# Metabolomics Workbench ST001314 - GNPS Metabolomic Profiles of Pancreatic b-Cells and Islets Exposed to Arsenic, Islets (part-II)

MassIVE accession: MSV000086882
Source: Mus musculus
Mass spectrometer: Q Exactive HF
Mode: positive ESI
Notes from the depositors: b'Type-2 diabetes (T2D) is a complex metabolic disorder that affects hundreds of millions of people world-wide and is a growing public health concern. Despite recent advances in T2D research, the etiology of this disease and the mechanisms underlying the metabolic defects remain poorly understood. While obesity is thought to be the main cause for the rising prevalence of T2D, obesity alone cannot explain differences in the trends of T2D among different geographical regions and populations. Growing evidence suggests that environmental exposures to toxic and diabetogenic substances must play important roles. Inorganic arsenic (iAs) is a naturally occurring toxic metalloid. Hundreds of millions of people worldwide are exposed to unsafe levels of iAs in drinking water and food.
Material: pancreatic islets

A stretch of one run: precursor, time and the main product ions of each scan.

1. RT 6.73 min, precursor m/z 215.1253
mz,intensity
74.096,70
84.959,71
116.053,28
132.902,221
140.999,28
142.004,52
157.025,62
158.927,33
159.029,46
168.925,29
182.903,204
182.938,37
186.936,49
187.025,46
200.915,30
200.953,81
201.044,60
215.126,999

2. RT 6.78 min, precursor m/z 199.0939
mz,intensity
74.096,121
84.960,74
88.953,92
91.940,40
100.076,37
104.948,193
106.964,282
120.943,25
132.942,25
134.959,91
138.953,21
152.969,347
157.019,25
168.974,49
170.981,52
174.985,22
184.969,133
199.094,999

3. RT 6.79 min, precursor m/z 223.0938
mz,intensity
84.959,371
90.947,53
102.970,51
105.935,91
145.967,158
149.024,67
149.962,85
162.995,160
163.029,72
163.978,150
177.964,200
191.025,77
192.966,57
195.975,69
205.010,55
205.083,126
208.956,56
223.093,999

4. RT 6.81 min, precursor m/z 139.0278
mz,intensity
74.096,999
84.960,588
88.952,530
96.077,70
97.065,43
102.970,117
106.962,91
111.023,141
114.089,188
121.040,47
125.039,153

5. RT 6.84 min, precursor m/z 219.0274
mz,intensity
84.960,45
156.991,43
175.001,149
186.999,138
190.995,172
205.011,999
219.023,119

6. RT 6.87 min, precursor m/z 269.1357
mz,intensity
84.959,81
123.041,469
143.118,40
181.083,830
192.963,39
195.099,58
222.898,48
222.975,99
237.111,72
240.908,106
269.138,999

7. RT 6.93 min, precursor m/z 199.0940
mz,intensity
74.096,322
84.959,203
88.953,195
91.940,119
100.075,116
104.948,642
106.964,844
120.943,77
132.943,82
134.958,312
138.953,71
152.969,999
153.968,74
157.018,90
168.975,189
170.980,150
184.969,405
199.093,918

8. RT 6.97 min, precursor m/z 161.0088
mz,intensity
88.021,108
96.938,331
113.019,151
114.948,238
115.015,999
116.966,179
119.018,92
127.034,405
129.030,904
130.982,119
132.958,445
133.025,182
144.998,97
146.973,261
146.993,532
147.017,152
159.013,754
161.011,222

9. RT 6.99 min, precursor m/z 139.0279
mz,intensity
74.096,999
84.960,557
88.953,486
96.078,79
102.970,116
106.963,116
111.023,163
114.089,181
125.039,139

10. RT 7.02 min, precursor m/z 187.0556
mz,intensity
80.945,242
88.022,148
106.943,88
108.959,110
113.019,352
116.966,361
122.929,110
123.003,138
130.982,235
131.953,136
140.941,194
141.014,805
144.962,116
144.997,410
146.976,97
154.986,133
159.985,187
172.992,999

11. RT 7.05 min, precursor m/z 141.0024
mz,intensity
75.100,272
82.947,106
95.086,304
96.963,142
97.040,76
99.002,123
113.019,999
116.965,136
123.057,82
123.081,96
127.035,502

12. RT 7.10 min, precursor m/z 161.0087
mz,intensity
96.937,329
113.018,146
114.948,213
115.014,999
116.966,182
119.019,96
127.034,397
129.030,809
130.981,109
132.959,372
133.025,201
133.065,102
144.998,97
146.973,205
146.993,541
147.018,111
159.013,656
161.010,198

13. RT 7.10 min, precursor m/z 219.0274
mz,intensity
84.960,45
156.992,42
175.002,174
187.000,176
190.994,144
205.011,999

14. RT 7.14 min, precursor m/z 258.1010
mz,intensity
208.064,48
226.075,365
244.085,999

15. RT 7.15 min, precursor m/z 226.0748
mz,intensity
56.965,38
61.023,21
84.959,71
90.976,98
158.963,24
182.989,21
194.115,425
198.078,98
208.063,159
212.965,43
216.093,23
218.102,23
226.074,999

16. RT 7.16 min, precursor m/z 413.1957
mz,intensity
226.075,378
244.085,999
262.096,130
413.190,624

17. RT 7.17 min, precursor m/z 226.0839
mz,intensity
84.959,59
90.977,60
194.115,999
198.079,66
208.062,137

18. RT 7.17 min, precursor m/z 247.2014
mz,intensity
60.081,999
84.959,144
158.927,142
170.117,53
176.939,70
182.902,73
184.912,110
186.925,64
200.945,52
202.921,46
204.933,128
215.022,54
218.956,88
219.026,56
219.091,58
225.088,53
232.927,254
233.036,69

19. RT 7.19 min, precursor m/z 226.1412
mz,intensity
90.976,41
194.115,999
226.142,279

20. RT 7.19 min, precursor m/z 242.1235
mz,intensity
55.934,50
84.959,68
183.912,851
184.914,63
185.928,52
196.920,120
201.923,483
203.939,108
210.099,117
210.943,82
213.923,81
214.932,107
219.933,154
227.938,378
228.108,999
228.947,69
229.107,64
229.917,113

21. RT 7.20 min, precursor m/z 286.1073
mz,intensity
84.960,82
226.075,232
240.935,97
244.085,999
255.054,47
258.100,43
262.096,175

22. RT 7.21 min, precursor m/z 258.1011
mz,intensity
208.065,53
226.075,379
244.085,999

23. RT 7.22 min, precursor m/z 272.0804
mz,intensity
58.066,90
84.960,205
89.964,121
128.963,141
200.919,101
201.915,223
202.911,475
220.923,159
226.075,232
230.907,323
240.107,277
240.885,89
244.066,999
245.064,106
248.917,90
257.902,340
258.118,98
258.898,787

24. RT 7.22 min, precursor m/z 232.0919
mz,intensity
84.960,149
172.947,84
173.020,150
174.128,285
175.002,128
182.904,97
183.911,234
186.964,77
189.016,237
199.945,81
201.019,101
201.922,124
203.939,65
205.008,233
217.955,133
218.033,88
219.028,580
232.089,999

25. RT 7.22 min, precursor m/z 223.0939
mz,intensity
84.960,314
90.948,69
104.950,40
105.935,67
144.992,45
145.967,117
149.023,84
149.960,67
162.996,94
163.028,56
163.976,145
177.964,158
177.998,38
191.025,62
191.981,42
195.977,37
208.958,76
223.094,999

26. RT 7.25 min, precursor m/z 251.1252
mz,intensity
98.984,138
174.954,68
176.969,42
188.969,394
192.964,161
193.083,503
204.965,61
205.012,86
206.980,999
207.979,79
218.980,396
220.995,112
222.977,88
232.927,49
236.991,715
237.991,66
251.128,944

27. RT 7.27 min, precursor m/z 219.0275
mz,intensity
84.960,44
175.001,189
187.000,172
190.994,160
205.011,999

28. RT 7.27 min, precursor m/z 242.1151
mz,intensity
55.935,47
84.960,45
183.912,629
185.927,45
196.919,108
201.923,374
203.939,87
210.079,150
210.944,45
214.931,52
219.934,129
226.074,41
227.938,271
228.090,999
229.091,57
229.917,97

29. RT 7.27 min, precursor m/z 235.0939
mz,intensity
84.959,126
100.990,140
119.001,131
145.017,150
163.028,484
179.105,147
181.038,77
189.009,87
189.043,392
190.970,169
191.968,139
202.968,119
207.016,76
207.054,999
220.978,290
221.073,55
221.979,193
235.096,995

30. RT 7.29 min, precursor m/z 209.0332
mz,intensity
84.960,999
98.987,64
102.970,155
116.999,43
120.981,42
144.990,138
163.000,316
177.010,44

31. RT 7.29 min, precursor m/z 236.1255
mz,intensity
90.976,37
174.953,133
188.970,70
190.954,34
190.996,91
191.969,67
192.964,431
204.964,226
205.011,51
206.980,176
208.059,29
208.959,109
218.978,73
221.978,113
222.974,703
224.101,76
236.127,999

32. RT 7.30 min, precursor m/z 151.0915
mz,intensity
56.942,80
68.982,74
72.937,174
74.953,76
84.960,128
86.954,242
86.964,77
86.992,84
88.968,185
90.948,206
101.008,99
102.948,144
104.963,999
118.979,184
119.019,460
122.974,259
136.990,155
137.029,81

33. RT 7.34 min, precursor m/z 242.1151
mz,intensity
55.934,59
84.960,55
183.912,999
184.910,57
185.926,66
196.920,128
201.922,599
203.938,130
209.926,62
210.079,105
210.944,78
213.922,51
214.929,100
219.933,228
227.937,400
228.090,857
228.951,56
229.916,141

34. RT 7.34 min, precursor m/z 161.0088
mz,intensity
88.022,82
96.937,313
113.019,154
114.948,208
115.014,999
116.965,161
127.034,432
129.030,916
130.981,107
132.959,317
133.025,196
144.999,93
146.973,230
146.993,449
147.019,126
147.041,106
159.013,650
161.010,161

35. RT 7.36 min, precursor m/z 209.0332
mz,intensity
84.960,999
98.987,54
102.970,156
120.981,42
144.991,133
149.013,42
162.999,313
177.010,48

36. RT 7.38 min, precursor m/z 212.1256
mz,intensity
83.021,112
84.960,344
88.075,47
88.952,75
91.054,73
102.970,65
116.986,47
134.997,52
148.975,64
166.988,47
168.974,217
170.964,59
182.990,126
184.971,41
194.115,999
198.949,42
198.989,331
212.126,776

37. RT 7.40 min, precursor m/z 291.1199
mz,intensity
84.959,73
218.868,63
230.927,102
244.927,82
248.944,182
249.937,28
258.926,46
260.984,37
261.888,154
262.939,23
263.901,24
276.937,42
277.919,108
279.900,38
291.119,999

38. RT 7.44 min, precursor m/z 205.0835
mz,intensity
83.930,46
84.960,119
96.962,81
127.956,70
145.966,228
158.965,106
159.013,96
159.947,76
163.002,95
163.977,206
172.985,124
176.979,91
177.956,467
181.987,58
187.002,51
190.996,999
191.971,371
205.081,237

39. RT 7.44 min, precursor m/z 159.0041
mz,intensity
88.021,73
96.938,275
113.019,157
114.948,191
115.015,999
116.966,176
119.018,78
127.035,403
129.030,874
130.982,82
132.958,308
133.025,206
133.063,78
144.998,69
146.973,208
146.993,419
147.018,125
147.041,87

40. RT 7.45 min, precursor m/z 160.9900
mz,intensity
88.023,70
96.937,224
113.019,143
114.949,175
115.014,999
116.968,144
119.020,86
127.034,421
129.030,902
130.981,115
132.957,309
133.025,189
145.000,69
146.974,189
146.995,477
147.019,119
147.043,88
159.013,643

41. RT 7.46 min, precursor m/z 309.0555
mz,intensity
90.976,219
159.065,95
181.047,256
197.042,50
218.868,43
241.068,999
242.069,50

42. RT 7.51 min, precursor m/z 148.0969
mz,intensity
84.960,999
102.970,166
120.981,42

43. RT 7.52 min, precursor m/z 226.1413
mz,intensity
84.960,122
90.976,258
127.036,55
194.115,999
212.962,79
213.006,47

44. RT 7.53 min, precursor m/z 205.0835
mz,intensity
84.960,143
96.963,83
127.956,93
140.953,52
144.993,71
145.966,252
158.964,118
159.014,90
159.946,77
163.002,110
163.977,224
172.985,113
176.980,106
177.956,475
187.002,51
190.996,999
191.970,396
205.082,276

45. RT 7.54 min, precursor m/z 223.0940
mz,intensity
84.959,181
90.947,47
105.935,24
145.967,91
149.023,54
149.961,55
162.995,73
163.028,42
163.977,98
177.963,124
177.997,37
190.990,30
191.024,44
191.978,33
195.977,42
205.084,25
208.956,55
223.093,999

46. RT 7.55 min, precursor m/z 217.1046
mz,intensity
80.948,36
84.959,45
154.996,43
157.017,31
170.989,40
173.006,124
185.006,236
187.018,32
189.001,167
199.021,58
202.964,81
203.016,723
204.015,32
217.105,999

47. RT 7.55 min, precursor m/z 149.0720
mz,intensity
56.942,71
72.937,178
84.960,999
85.963,456
86.954,233
86.965,67
86.992,65
88.968,175
90.948,201
101.008,92
102.948,137
102.970,100
104.963,924
118.979,182
119.019,387
122.974,240
136.990,151
137.028,72

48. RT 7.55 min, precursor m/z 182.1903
mz,intensity
71.929,160
72.937,190
84.960,999
85.963,312
89.940,145
90.948,481
102.948,216
102.970,152
104.963,416
105.935,240
107.950,161
108.958,147
122.974,187
123.945,169
125.961,175
149.959,187
150.968,167
182.190,223

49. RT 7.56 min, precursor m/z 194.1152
mz,intensity
84.960,999
102.970,170
103.939,72
116.984,49
120.981,58
121.950,42
134.995,78
135.044,136
147.966,115
148.975,149
162.998,70
163.033,57
165.976,62
166.987,55
194.117,417

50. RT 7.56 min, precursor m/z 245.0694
mz,intensity
183.912,207
195.032,98
198.988,48
199.944,62
201.922,116
203.939,55
213.043,463
213.959,65
217.954,136
231.054,999
231.970,71

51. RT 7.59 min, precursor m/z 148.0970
mz,intensity
84.960,999
102.970,167
120.981,45

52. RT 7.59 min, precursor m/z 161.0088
mz,intensity
96.937,302
113.018,172
114.948,207
115.014,999
116.966,177
119.015,88
127.034,432
129.030,944
130.982,112
132.958,345
133.025,214
133.063,108
146.973,191
146.993,477
147.018,131
147.040,103
159.013,625
161.010,122

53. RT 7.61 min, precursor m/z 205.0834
mz,intensity
84.960,131
96.963,76
127.955,79
140.953,55
145.966,255
158.964,111
159.013,79
159.946,78
163.002,110
163.977,235
172.985,125
176.979,74
177.956,460
181.989,52
187.001,52
190.996,999
191.971,364
205.082,266

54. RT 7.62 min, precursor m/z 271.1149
mz,intensity
84.960,220
123.041,143
125.021,93
137.058,91
197.079,506
200.917,154
201.916,69
212.902,50
218.925,47
228.912,70
230.908,62
239.063,107
242.910,44
256.905,156
257.017,130
257.071,60
257.904,160
271.117,999

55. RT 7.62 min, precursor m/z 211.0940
mz,intensity
80.948,74
84.960,157
86.954,72
104.964,75
123.041,240
123.081,73
132.903,92
132.958,129
136.953,69
150.969,202
153.054,88
164.948,113
179.027,144
179.067,205
193.124,94
194.117,61
196.997,111
211.091,999

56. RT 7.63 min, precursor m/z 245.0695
mz,intensity
183.912,163
195.033,104
199.943,62
201.922,89
213.043,491
213.959,58
217.954,115
231.054,999
231.970,54
245.072,53

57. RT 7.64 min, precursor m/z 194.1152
mz,intensity
84.960,999
102.970,173
103.939,75
116.984,49
120.981,51
121.950,45
134.995,72
135.044,148
147.966,107
148.975,151
162.999,70
163.033,50
165.976,60
166.986,53
194.117,391

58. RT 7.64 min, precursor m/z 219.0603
mz,intensity
84.959,51
175.001,155
186.999,149
190.994,169
203.143,44
205.011,999
219.064,340

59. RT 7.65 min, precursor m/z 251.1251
mz,intensity
98.984,158
174.953,73
176.969,41
188.969,354
192.964,139
204.964,55
205.011,108
206.980,999
207.981,91
218.980,378
219.059,57
220.993,79
222.977,101
232.927,46
236.991,657
237.070,112
237.990,76
251.128,568

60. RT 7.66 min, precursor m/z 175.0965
mz,intensity
82.942,51
83.085,55
98.959,214
118.964,89
132.979,131
146.994,75
158.990,55
160.960,68
161.010,999
